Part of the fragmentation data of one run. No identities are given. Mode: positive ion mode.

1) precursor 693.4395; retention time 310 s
122.9871(0.09), 123.1204(0.09), 125.0937(0.10), 133.0848(0.09), 138.1336(0.08), 149.8570(0.10), 157.1004(0.09), 188.0992(0.10), 191.1153(0.08), 199.1273(0.08), 221.1603(0.09), 255.1724(0.10), 256.1442(0.11), 256.2201(0.09), 347.9637(0.09), 404.4276(0.10), 407.2177(0.10), 432.1460(0.12), 445.1810(0.09), 502.1206(0.08), 537.3190(0.08), 551.8781(0.10), 593.3403(0.09), 637.2687(0.08), 671.0253(0.10), 690.3766(0.20), 691.9199(0.32), 693.4417(1.00)

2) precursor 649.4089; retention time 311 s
121.0699(0.15), 131.0844(0.12), 161.0979(0.11), 179.0996(0.10), 191.0625(0.09), 211.0929(0.11), 213.1592(0.10), 216.1275(0.20), 221.1413(0.10), 222.7987(0.11), 243.1533(0.10), 247.1112(0.12), 308.6822(0.11), 331.1900(0.11), 353.1862(0.13), 414.3246(0.13), 500.3032(0.10), 509.4666(0.10), 520.1882(0.11), 541.6608(0.10), 583.8703(0.11), 600.6341(0.11), 614.1146(0.12), 627.3761(0.11), 647.3566(0.13), 647.3928(0.10), 647.8802(0.13), 649.4130(1.00)

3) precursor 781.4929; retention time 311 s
87.0448(0.06), 133.0885(0.05), 141.0701(0.05), 151.1125(0.06), 177.1105(0.08), 178.1732(0.05), 181.1204(0.06), 189.0591(0.05), 196.0867(0.05), 216.1483(0.06), 221.1401(0.06), 243.1465(0.06), 267.1805(0.05), 289.1678(0.05), 289.2143(0.05), 312.8721(0.05), 391.2016(0.05), 472.3103(0.06), 489.2177(0.05), 613.3552(0.06), 677.4026(0.05), 740.8292(0.06), 770.4639(0.09), 777.4811(0.12), 777.5358(0.06), 778.2969(0.06), 779.4589(0.06), 781.4911(1.00)

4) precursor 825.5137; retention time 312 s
119.0834(0.07), 133.0866(0.09), 157.0974(0.07), 221.1375(0.09), 249.1635(0.07), 263.1483(0.07), 295.9429(0.08), 353.1955(0.09), 375.2029(0.07), 395.2022(0.07), 404.0906(0.07), 473.0562(0.11), 485.3448(0.10), 487.0198(0.07), 487.1122(0.07), 615.2503(0.09), 617.3526(0.07), 669.3913(0.09), 670.1286(0.11), 737.2423(0.07), 761.4741(0.08), 802.2581(0.08), 821.8096(0.07), 822.5516(0.08), 823.4687(0.12), 823.9382(0.07), 823.9895(0.15), 825.5125(1.00)

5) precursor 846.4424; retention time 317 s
113.0531(0.02), 119.0862(0.63), 120.0902(0.08), 129.0597(0.02), 135.0617(0.03), 135.0815(0.18), 136.0664(0.02), 147.0679(0.05), 188.0981(0.02), 200.1088(0.02), 200.1560(0.02), 277.0956(0.02), 281.1383(0.11), 282.1422(0.03), 295.1161(0.03), 343.1296(0.03), 397.3188(0.02), 415.2114(1.00), 415.2965(0.03), 416.2162(0.26), 417.2138(0.03), 432.2388(0.19), 433.2442(0.10), 434.2472(0.04), 437.1943(0.51), 438.2011(0.07), 684.8246(0.03), 843.5165(0.03)

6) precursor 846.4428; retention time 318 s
117.0690(0.06), 119.0868(0.32), 120.0871(0.10), 132.0757(0.05), 135.0813(0.15), 165.0035(0.04), 177.1128(0.09), 245.1413(0.04), 281.1460(0.07), 282.1391(0.07), 343.1351(0.04), 361.7005(0.04), 386.2294(0.04), 415.1679(0.04), 415.2116(1.00), 416.2136(0.21), 417.2197(0.06), 432.2367(0.27), 433.2454(0.12), 437.1909(0.42), 438.2015(0.08), 635.7715(0.07), 644.0284(0.05), 681.7679(0.06), 724.1229(0.04), 731.9700(0.05), 756.1011(0.05), 843.3929(0.06)

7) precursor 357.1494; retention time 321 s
84.0417(0.06), 109.0786(0.05), 133.0927(0.05), 151.1070(0.06), 160.0922(0.06), 171.0827(0.06), 177.1139(0.06), 204.1269(0.06), 226.9641(0.05), 241.0757(0.05), 314.1823(0.05), 331.1960(0.06), 332.2044(0.08), 333.2010(0.04), 338.2957(0.04), 341.2422(0.06), 347.2050(0.06), 355.2513(0.10), 355.2847(0.04), 357.1498(1.00)

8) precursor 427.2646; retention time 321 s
117.0684(0.05), 134.0990(0.05), 143.0092(0.05), 155.0078(0.06), 172.0093(0.06), 193.0488(0.06), 193.1932(0.12), 198.0517(0.07), 203.0475(0.05), 205.8345(0.07), 216.0649(0.06), 217.1427(0.07), 252.1684(0.06), 254.2495(0.18), 285.2437(1.00), 286.0345(0.08), 286.2469(0.19), 291.0084(0.05), 305.2657(0.05), 306.2076(0.05), 339.1195(0.05), 343.1242(0.06), 365.2114(0.12), 372.9946(0.08), 381.3905(0.06), 405.1573(0.09), 408.2466(0.17), 416.1514(0.07)

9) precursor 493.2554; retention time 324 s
81.0770(0.13), 102.0666(0.11), 119.0883(0.15), 149.1379(0.12), 189.0395(0.11), 191.1070(0.12), 195.0025(0.25), 235.1586(0.13), 262.1040(0.10), 293.2061(0.12), 299.2574(0.19), 300.2577(0.15), 353.2390(0.10), 355.2124(0.16), 369.1419(0.18), 375.2177(0.12), 405.1641(0.11), 415.2165(0.16), 415.2551(0.11), 416.2399(0.27), 426.1360(0.23), 427.1436(0.17), 428.1758(0.12), 435.2439(0.16), 444.1545(0.21), 445.1442(0.11), 491.3067(0.16), 493.2530(1.00)

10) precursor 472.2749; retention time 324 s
86.1051(0.04), 89.0609(0.04), 98.9835(0.06), 99.1178(0.06), 133.0871(0.08), 144.9243(0.06), 145.9482(0.04), 155.0105(0.11), 157.1708(0.06), 225.2139(0.06), 240.9836(0.04), 243.2317(0.04), 247.0557(0.07), 299.2572(1.00), 300.2619(0.19), 369.1412(0.12), 379.2257(0.04), 387.1489(0.15), 388.1535(0.05), 405.1628(0.38), 406.1684(0.05), 410.1740(0.08), 411.1856(0.05), 423.1693(0.11), 424.1912(0.07), 428.1890(0.11), 435.2415(0.06), 453.2690(0.08)

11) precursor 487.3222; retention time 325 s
95.0466(0.11), 135.1195(0.08), 157.0965(0.08), 187.1505(0.08), 191.1422(0.12), 191.1816(0.11), 227.2053(0.28), 229.0499(0.08), 229.1584(0.12), 235.1515(0.11), 241.9617(0.10), 255.8891(0.09), 265.0678(0.10), 295.0165(0.08), 299.2564(0.09), 385.1125(0.13), 405.1553(0.08), 408.2663(0.12), 411.9065(0.08), 413.2534(0.20), 417.0354(0.11), 426.1117(0.09), 434.7032(0.09), 444.1329(0.12), 467.2383(0.12), 469.2293(0.13), 474.1820(0.10), 487.3239(1.00)

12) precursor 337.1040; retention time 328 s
82.0709(0.05), 87.0433(0.05), 111.1156(0.05), 155.1028(0.04), 168.9907(0.05), 179.0663(0.07), 188.9898(0.06), 189.0426(0.05), 198.1894(0.07), 200.1387(0.05), 238.9789(0.06), 239.2336(0.07), 249.1483(0.05), 249.1786(0.06), 251.7357(0.05), 255.1322(0.08), 269.1055(0.04), 283.1099(0.05), 321.2510(0.06), 335.1023(0.06), 335.2199(0.10), 335.2508(0.05), 337.1078(1.00)

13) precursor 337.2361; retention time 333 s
89.0599(0.05), 125.0215(0.03), 143.0303(0.03), 164.9971(0.04), 176.1063(0.05), 197.1841(0.04), 209.1115(0.03), 253.1223(0.03), 293.9164(0.04), 317.1721(0.03), 335.2318(0.04), 337.2330(1.00)

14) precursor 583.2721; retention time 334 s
95.0798(0.05), 119.0802(0.08), 141.0574(0.08), 159.1145(0.07), 173.1284(0.06), 175.1437(0.05), 176.1106(0.05), 177.0987(0.06), 188.0078(0.05), 189.1656(0.09), 215.1622(0.05), 243.9530(0.06), 260.2166(0.06), 261.1843(0.06), 346.0818(0.06), 401.2405(0.10), 403.2156(0.12), 409.1829(0.06), 422.2664(0.08), 461.2549(0.07), 463.2215(0.12), 521.2665(0.23), 522.2719(0.16), 523.2463(0.34), 524.2650(0.13), 558.0208(0.09), 581.2950(0.44), 583.2773(1.00)

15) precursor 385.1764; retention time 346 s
139.0174(0.04), 145.0992(0.05), 151.1083(0.05), 205.1721(0.07), 215.1847(0.04), 255.1401(0.07), 258.9980(0.07), 307.1425(0.07), 325.1677(0.06), 342.2086(0.07), 365.2635(0.05), 367.1207(0.05), 383.2121(0.09), 383.2656(0.15), 385.1802(1.00)

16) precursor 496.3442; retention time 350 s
81.0698(0.04), 85.1004(0.03), 86.0962(0.04), 89.0597(0.05), 107.0873(0.07), 117.0674(0.05), 152.0643(0.05), 155.0113(0.05), 177.0947(0.05), 179.1440(0.04), 184.0742(1.00), 187.1153(0.04), 191.1425(0.04), 199.1491(0.04), 206.9783(0.06), 228.1597(0.06), 230.0469(0.04), 253.8953(0.04), 263.1849(0.04), 269.1588(0.04), 313.2649(0.06), 327.2972(0.10), 365.1505(0.04), 381.1607(0.04), 442.2559(0.04), 484.2264(0.04), 494.2893(0.04), 494.5262(0.04)

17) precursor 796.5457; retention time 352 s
86.0979(0.03), 88.0457(0.03), 124.0837(0.03), 133.0863(0.04), 232.1312(0.03), 245.1417(0.04), 282.2807(0.04), 300.2956(0.02), 313.2740(0.05), 317.7106(0.03), 371.1639(0.03), 408.9061(0.03), 433.2289(0.03), 449.2752(0.05), 454.3027(0.04), 455.2997(0.03), 467.2109(0.04), 476.2775(0.03), 572.1603(0.03), 604.4067(0.03), 626.3536(0.03), 633.3431(0.04), 701.0618(0.03), 715.5213(0.03), 792.9662(0.04), 793.3842(0.03), 793.5101(0.03), 796.5464(1.00)

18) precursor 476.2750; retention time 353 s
120.9656(0.05), 121.1024(0.05), 145.9980(0.06), 175.0196(0.05), 177.1100(0.06), 195.0037(0.10), 200.1777(0.05), 202.0939(0.04), 213.1667(0.04), 228.9803(0.05), 261.1431(0.05), 277.1060(0.04), 313.2734(0.20), 314.2476(0.04), 315.2768(0.06), 333.1223(0.05), 336.2690(0.04), 352.4142(0.05), 353.2645(0.10), 372.2007(0.04), 413.1344(0.04), 415.2211(0.07), 433.1866(0.04), 433.2325(1.00), 434.2374(0.20), 449.3816(0.04), 454.1711(0.09), 476.2808(0.93)

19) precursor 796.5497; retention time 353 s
164.1084(0.03), 175.1350(0.03), 177.1132(0.03), 282.2747(0.04), 313.2744(0.14), 314.2784(0.04), 325.1098(0.03), 433.2357(0.04), 435.2617(0.03), 436.2739(0.06), 454.2376(0.03), 454.2904(0.32), 455.2971(0.11), 456.3002(0.05), 476.2674(0.04), 548.3634(0.03), 557.2982(0.03), 631.8292(0.04), 731.3357(0.03), 735.3314(0.05), 749.9415(0.03), 779.5215(0.05), 790.2020(0.03), 793.3644(0.03), 793.4534(0.03), 793.6144(0.03), 794.5125(0.06), 796.5505(1.00)

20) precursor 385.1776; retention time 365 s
119.0852(0.05), 127.1122(0.06), 133.0683(0.10), 133.1021(0.05), 138.8389(0.06), 175.1459(0.05), 199.1509(0.05), 247.0074(0.11), 258.0833(0.07), 283.2048(0.05), 306.2579(0.09), 330.1777(0.05), 349.0593(0.04), 352.3020(0.06), 359.1524(0.04), 359.2469(0.05), 383.1541(0.06), 383.3275(0.05), 385.1796(1.00)

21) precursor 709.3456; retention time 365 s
89.0607(0.11), 104.0698(0.08), 111.0747(0.08), 117.0799(0.07), 124.0824(0.08), 133.0891(0.15), 146.0910(0.09), 167.1079(0.09), 239.2370(0.08), 247.2021(0.08), 316.6984(0.08), 326.2028(0.09), 385.1850(0.08), 396.7836(0.08), 399.2596(0.07), 403.2258(0.07), 409.2326(0.15), 422.0670(0.12), 428.2747(0.08), 449.1756(0.07), 467.2806(0.09), 614.3496(0.08), 614.7525(0.07), 705.4163(0.13), 706.4552(0.10), 707.3383(0.24), 707.6912(0.07), 709.3438(1.00)

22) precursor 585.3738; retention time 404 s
85.1053(0.12), 89.0587(0.47), 99.1151(0.13), 117.0903(0.07), 121.0679(0.09), 124.0795(0.09), 133.0845(0.18), 144.0751(0.11), 177.1111(0.19), 199.1308(0.09), 221.1404(0.17), 232.1300(0.12), 265.1660(0.09), 276.1552(0.07), 331.1833(0.07), 483.2903(0.10), 483.7828(0.11), 522.3065(0.11), 523.3349(0.07), 574.8868(0.08), 582.1255(0.08), 582.3286(0.58), 582.8897(0.25), 583.0976(0.11), 583.2846(0.07), 583.3402(0.66), 583.4022(0.10), 585.3754(1.00)

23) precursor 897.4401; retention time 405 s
123.0813(0.05), 169.1087(0.04), 171.1165(0.07), 291.2426(0.04), 477.3006(0.08), 511.2953(0.05), 537.3167(0.06), 597.3605(0.06), 601.3447(0.05), 681.4194(0.04), 715.3938(0.07), 715.4354(0.05), 717.3690(0.04), 719.3934(0.04), 777.4105(0.06), 778.4075(0.05), 835.4514(0.04), 837.4249(0.17), 838.4267(0.06), 839.4542(0.06), 893.4737(0.06), 893.5830(0.04), 894.5377(0.05), 894.5800(0.04), 895.4717(0.30), 895.5579(0.05), 895.6042(0.07), 897.4461(1.00)

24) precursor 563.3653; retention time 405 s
89.0606(0.23), 111.1164(0.08), 133.0884(0.24), 177.1095(0.12), 183.2132(0.05), 199.1254(0.10), 221.1402(0.08), 232.1332(0.10), 235.7914(0.04), 265.1648(0.05), 276.1642(0.05), 301.2127(0.07), 309.1858(0.05), 373.2219(0.04), 394.1995(0.05), 397.6771(0.05), 507.2937(0.05), 544.3974(0.06), 552.3739(0.12), 552.8738(0.09), 553.3769(0.10), 560.4103(0.06), 560.8349(0.10), 560.8911(0.20), 561.0818(0.08), 561.3876(0.15), 561.5902(0.09), 563.3599(1.00)

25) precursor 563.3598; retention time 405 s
87.0416(0.06), 89.0612(0.23), 111.0595(0.07), 133.0867(0.28), 142.0616(0.07), 177.1112(0.14), 188.1068(0.06), 199.1217(0.10), 221.1384(0.11), 227.2347(0.06), 232.1276(0.08), 291.2293(0.09), 305.2531(0.07), 345.2486(0.07), 445.2876(0.06), 461.2552(0.08), 505.2806(0.07), 543.3955(0.05), 552.3637(0.10), 552.8704(0.07), 553.3697(0.07), 560.4069(0.05), 560.8842(0.18), 561.0000(0.07), 561.0915(0.19), 561.3398(0.07), 561.3973(0.24), 563.3619(1.00)

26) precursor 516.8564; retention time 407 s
85.0996(0.36), 89.0589(0.87), 99.1185(0.28), 117.0901(0.30), 121.0623(0.30), 133.0850(0.83), 155.1000(0.36), 166.0921(0.33), 175.1284(0.27), 177.1088(0.90), 178.1154(0.29), 186.1222(0.24), 210.1150(0.25), 221.1366(0.22), 232.1316(0.94), 254.1421(0.49), 271.2617(0.21), 276.1504(0.56), 315.2937(0.32), 323.2336(0.21), 333.1884(0.22), 414.7744(0.30), 417.2458(0.66), 505.8589(0.21), 506.3711(0.35), 508.3400(1.00), 508.8488(0.38), 516.8541(0.45)

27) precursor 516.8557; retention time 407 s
89.0593(1.00), 113.1367(0.19), 117.0908(0.36), 133.0872(0.66), 144.0844(0.15), 146.0940(0.30), 155.1008(0.26), 166.0876(0.32), 177.1120(0.90), 186.1234(0.14), 188.1035(0.23), 199.1242(0.25), 210.1194(0.18), 232.1252(0.46), 233.1780(0.14), 254.1490(0.28), 276.1508(0.50), 279.2163(0.20), 298.1701(0.19), 301.2110(0.20), 323.2356(0.29), 377.2141(0.24), 399.2750(0.19), 417.2440(0.17), 417.7456(0.39), 508.3424(0.90), 508.8442(0.22), 516.8484(0.45)

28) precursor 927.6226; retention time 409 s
89.0588(0.02), 133.0886(0.03), 175.0906(0.01), 177.1097(0.02), 185.1303(0.02), 225.1455(0.02), 359.2539(0.01), 371.2321(0.02), 391.2465(0.01), 563.3899(0.02), 626.3779(0.03), 685.3902(0.03), 743.4250(0.02), 745.4127(0.03), 805.4304(0.05), 806.4506(0.02), 863.4784(0.02), 865.4628(0.05), 866.4413(0.02), 867.4540(0.02), 923.4849(0.06), 923.6704(0.06), 924.5126(0.05), 924.5995(0.02), 924.6516(0.03), 925.4799(0.35), 925.6514(0.02), 927.6238(1.00)

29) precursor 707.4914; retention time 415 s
89.0562(0.01), 115.0768(0.01), 133.0896(0.01), 177.1106(0.01), 184.0703(0.01), 648.3754(0.01), 703.5777(0.01), 704.4631(0.01), 704.5416(0.02), 705.4336(0.01), 705.4922(0.01), 707.4915(1.00)

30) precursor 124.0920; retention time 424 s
83.0593(1.00), 84.0483(0.94), 106.0753(0.69)

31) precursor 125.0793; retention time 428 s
107.0598(1.00)

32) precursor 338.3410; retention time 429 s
81.0722(0.07), 83.0852(0.09), 95.0823(0.08), 96.0906(0.08), 97.1009(0.06), 109.1017(0.09), 110.1040(0.08), 122.1049(0.07), 137.1231(0.08), 142.1186(0.07), 165.9934(0.13), 174.9542(0.08), 176.1441(0.08), 177.1634(0.09), 210.1981(0.06), 247.2355(0.07), 251.2351(0.07), 268.2694(0.09), 272.8630(0.06), 273.2888(0.10), 296.3445(0.07), 300.1512(0.07), 303.2993(0.11), 304.3118(0.07), 321.2004(0.12), 321.3134(0.08), 322.3225(0.07), 338.3366(1.00)

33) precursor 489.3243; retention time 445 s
85.1033(0.03), 89.0600(0.10), 133.0846(0.07), 155.1059(0.01), 166.0909(0.03), 168.1073(0.03), 177.1110(0.03), 178.1180(0.03), 188.1016(0.03), 210.1175(0.07), 221.1344(0.03), 232.1300(0.03), 255.2644(0.02), 265.1612(0.01), 276.1579(0.02), 289.1655(0.02), 333.1890(0.02), 373.2127(0.05), 373.7155(0.02), 377.2169(0.02), 478.2302(0.01), 478.3327(0.07), 478.8325(0.02), 479.3466(0.02), 479.8445(0.02), 486.8499(0.04), 487.3549(0.04), 489.3231(1.00)

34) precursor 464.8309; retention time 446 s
80.0552(0.49), 81.0713(0.23), 89.0593(0.95), 98.1047(0.27), 99.0762(0.28), 101.0469(0.24), 111.0607(0.25), 111.0801(0.31), 118.0955(0.26), 131.0658(0.24), 133.0889(0.73), 144.0785(0.48), 155.1001(0.35), 155.1777(0.41), 166.0910(0.30), 167.0701(0.21), 177.1130(1.00), 188.1063(0.45), 199.1294(0.36), 221.1364(0.49), 232.1293(0.25), 262.1465(0.23), 351.0058(0.24), 351.1999(0.30), 351.7052(0.26), 421.2545(0.29), 456.8182(0.39), 463.3197(0.23)

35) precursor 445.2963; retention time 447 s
89.0587(0.10), 97.0993(0.03), 99.0773(0.02), 121.1041(0.02), 131.0716(0.07), 133.0783(0.03), 140.0786(0.03), 148.1159(0.02), 149.0959(0.03), 153.1307(0.03), 164.1043(0.03), 165.0926(0.11), 166.0873(0.03), 175.1452(0.03), 177.1118(0.09), 177.1620(0.03), 179.1619(0.03), 228.2071(0.03), 251.2206(0.03), 301.1345(0.04), 301.2117(0.03), 425.3407(0.04), 427.3632(0.08), 434.7631(0.04), 442.6572(0.03), 442.7865(0.02), 443.3305(0.04), 445.2941(1.00)

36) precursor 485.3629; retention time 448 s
82.0738(0.03), 89.0595(0.11), 137.0091(0.03), 163.1490(0.03), 182.0603(0.05), 190.1652(0.04), 201.1651(0.03), 208.1338(0.05), 221.1381(0.03), 302.8222(0.04), 303.1306(0.03), 311.0232(0.02), 325.2473(0.03), 373.7156(0.03), 431.3413(0.02), 476.4838(0.03), 482.4069(0.05), 485.3576(1.00)

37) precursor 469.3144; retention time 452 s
114.9304(0.01), 123.0812(0.01), 137.1337(0.03), 151.1083(0.01), 175.0974(0.01), 177.1091(0.01), 183.1762(0.01), 235.2392(0.01), 241.1214(0.01), 269.1238(0.01), 285.1207(0.01), 320.6867(0.01), 326.9673(0.01), 334.7977(0.01), 349.3054(0.01), 377.2142(0.01), 411.3214(0.01), 427.3469(0.02), 427.9828(0.01), 428.3192(0.01), 441.5410(0.01), 451.3797(0.01), 454.1724(0.01), 466.3813(0.01), 466.5423(0.01), 467.3263(0.01), 467.3560(0.01), 469.3151(1.00)

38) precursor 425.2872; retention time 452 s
85.1047(0.05), 97.1000(0.06), 109.1035(0.04), 119.0841(0.04), 135.1184(0.03), 151.0709(0.03), 165.0886(0.17), 166.0962(0.08), 176.1553(0.05), 177.1660(0.06), 187.1800(0.04), 193.1579(0.08), 198.1843(0.04), 201.1685(0.05), 213.1633(0.05), 217.2004(0.04), 231.1836(0.04), 256.2102(0.03), 287.2319(0.05), 321.2589(0.05), 365.3592(0.04), 378.3269(0.04), 399.1203(0.04), 406.3195(0.03), 409.3518(0.06), 410.2968(0.03), 423.2788(0.05), 425.2910(1.00)

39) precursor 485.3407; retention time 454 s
83.0857(0.02), 117.0884(0.02), 119.0829(0.01), 123.1131(0.02), 133.0790(0.02), 168.0378(0.02), 233.1768(0.02), 241.1628(0.02), 247.1318(0.02), 337.3074(0.01), 427.2736(0.01), 427.3969(0.02), 442.3199(0.02), 451.3987(0.02), 473.4463(0.01), 482.3836(0.02), 483.3603(0.01), 485.3448(1.00)

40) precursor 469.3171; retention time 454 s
137.1311(0.02), 146.0568(0.03), 166.9470(0.04), 180.0517(0.04), 187.0388(0.05), 195.0693(0.04), 209.1582(0.03), 255.1037(0.04), 278.2312(0.04), 283.2712(0.04), 284.8042(0.03), 338.2987(0.02), 391.3907(0.03), 416.7135(0.02), 427.1135(0.03), 440.2679(0.06), 448.3396(0.06), 449.3771(0.05), 452.3250(0.03), 465.3208(0.02), 466.3351(0.03), 466.4051(0.02), 466.5372(0.07), 467.3285(0.03), 469.3125(1.00)

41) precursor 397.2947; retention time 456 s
87.0262(0.04), 97.0988(0.02), 123.1165(0.03), 133.0985(0.03), 137.0406(0.02), 137.0600(0.03), 163.0707(0.03), 198.1937(0.03), 264.1289(0.02), 266.2816(0.11), 267.2800(0.03), 282.2797(0.03), 288.0835(0.03), 296.2937(0.03), 300.2967(0.02), 305.1353(0.02), 306.2685(0.03), 320.3371(0.02), 349.8161(0.03), 358.3101(0.02), 395.2716(0.02), 397.2918(1.00)

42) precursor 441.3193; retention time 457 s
95.0841(0.02), 101.0600(0.02), 119.0461(0.03), 123.1139(0.03), 135.1165(0.03), 187.0775(0.03), 205.1208(0.02), 207.2178(0.03), 217.1284(0.02), 223.1977(0.03), 255.2083(0.02), 291.2267(0.03), 326.2726(0.02), 337.2632(0.02), 368.1942(0.03), 380.2198(0.02), 406.3343(0.02), 407.2665(0.02), 423.1977(0.02), 425.3769(0.03), 439.2407(0.02), 439.3493(0.03), 441.3201(1.00)

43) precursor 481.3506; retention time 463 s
88.9792(0.04), 89.0589(0.02), 117.0983(0.04), 136.0899(0.02), 162.9071(0.04), 177.1081(0.04), 189.0959(0.03), 201.1576(0.03), 292.2912(0.03), 301.2221(0.02), 339.2890(0.03), 380.2848(0.03), 418.1780(0.03), 443.2785(0.02), 479.3636(0.03), 481.3534(1.00)

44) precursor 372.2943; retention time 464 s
83.0753(0.02), 87.0266(0.08), 115.0159(0.02), 116.0706(0.03), 117.0173(0.03), 164.1535(0.02), 172.1693(0.02), 191.1727(0.02), 233.2043(0.02), 238.7267(0.02), 240.2702(0.63), 241.2696(0.05), 244.2202(0.02), 256.2155(0.02), 280.2956(0.02), 285.0119(0.05), 293.3040(0.02), 298.2691(0.03), 299.2751(0.02), 311.2997(0.02), 315.2697(0.02), 325.2364(0.02), 326.2929(0.02), 338.3021(0.02), 355.0228(0.02), 370.3158(0.04), 370.3567(0.03), 372.2937(1.00)

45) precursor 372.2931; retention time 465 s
77.0045(0.02), 87.0263(0.06), 95.0849(0.02), 99.0599(0.02), 105.0258(0.02), 109.1000(0.02), 115.0240(0.03), 116.0728(0.03), 133.0437(0.02), 135.1173(0.02), 147.1146(0.03), 159.0449(0.03), 177.1116(0.02), 204.1000(0.02), 240.2113(0.03), 240.2697(0.66), 241.2686(0.15), 242.2763(0.02), 268.9795(0.02), 285.0279(0.02), 300.2824(0.02), 309.2708(0.03), 313.2862(0.03), 326.2832(0.04), 331.1723(0.02), 338.3037(0.02), 355.2928(0.02), 372.2927(1.00)

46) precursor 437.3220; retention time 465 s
80.9732(0.03), 81.0708(0.03), 89.0671(0.06), 97.0971(0.05), 98.9839(0.54), 116.9955(0.03), 130.1249(0.04), 163.1471(0.05), 194.1951(0.05), 199.1217(0.05), 199.9909(0.04), 215.1804(0.04), 235.2393(0.03), 273.1602(0.03), 341.3566(0.04), 371.3033(0.03), 375.3539(0.05), 383.2541(0.03), 389.3300(0.05), 416.3775(0.05), 419.3868(0.03), 423.3400(0.03), 435.2786(0.03), 435.3134(0.06), 435.3636(0.06), 437.3271(1.00)

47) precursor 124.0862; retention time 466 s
111.8792(0.02), 124.0870(1.00)

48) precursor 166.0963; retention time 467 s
123.0861(0.06), 124.0871(0.55), 148.0859(0.07), 149.0685(0.03), 166.0982(1.00)

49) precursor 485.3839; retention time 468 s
99.1160(0.05), 106.0669(0.04), 133.0817(0.05), 175.0874(0.04), 175.1151(0.04), 203.1285(0.06), 205.0710(0.06), 226.1688(0.04), 269.1591(0.04), 311.1711(0.08), 323.0788(0.05), 335.3065(0.04), 361.3050(0.04), 365.3266(0.07), 369.1192(0.05), 403.7669(0.05), 427.3552(0.04), 431.2653(0.05), 461.1206(0.04), 481.3033(0.06), 482.3897(0.06), 483.3303(0.32), 485.3787(1.00)

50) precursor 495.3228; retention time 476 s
89.0597(0.15), 97.0990(0.03), 98.9859(0.04), 121.1033(0.03), 131.0690(0.05), 133.0873(0.11), 160.0689(0.02), 177.1115(0.05), 178.1156(0.02), 179.1226(0.02), 179.1832(0.03), 199.1302(0.03), 206.1995(0.02), 221.1326(0.03), 264.2641(0.07), 267.2659(0.06), 272.2073(0.04), 296.1824(0.03), 311.2956(0.35), 312.2963(0.11), 353.2152(0.03), 434.1924(0.03), 450.8429(0.03), 465.3684(0.02), 478.4164(0.03), 489.7851(0.03), 492.8271(0.02), 495.3236(1.00)

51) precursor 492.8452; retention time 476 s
87.0447(0.15), 89.0636(0.18), 98.9831(0.42), 123.1152(0.16), 133.0853(0.31), 166.0909(0.21), 177.1130(0.34), 181.1545(0.13), 188.1073(0.16), 251.2037(0.14), 263.1216(0.12), 267.1705(0.12), 272.6989(0.14), 276.1620(0.13), 298.2723(0.15), 311.1783(0.15), 311.2987(1.00), 321.2378(0.16), 369.3409(0.12), 376.3305(0.14), 445.3072(0.11), 450.3639(0.16), 459.3699(0.16), 462.4004(0.15), 463.3869(0.13), 487.2374(0.11), 490.4399(0.17), 492.8385(0.17)

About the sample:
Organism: Homo sapiens
Acquired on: maXis impact HD
Preparation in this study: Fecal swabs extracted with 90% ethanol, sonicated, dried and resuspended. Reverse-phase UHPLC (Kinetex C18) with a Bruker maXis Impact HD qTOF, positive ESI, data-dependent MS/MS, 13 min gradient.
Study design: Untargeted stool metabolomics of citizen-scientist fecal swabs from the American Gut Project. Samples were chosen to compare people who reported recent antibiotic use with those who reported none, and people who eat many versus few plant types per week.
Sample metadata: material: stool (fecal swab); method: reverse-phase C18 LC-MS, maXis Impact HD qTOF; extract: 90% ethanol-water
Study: American Gut Phase 1 - Metabolomics
Keywords: human, stool, fecal, metabolome
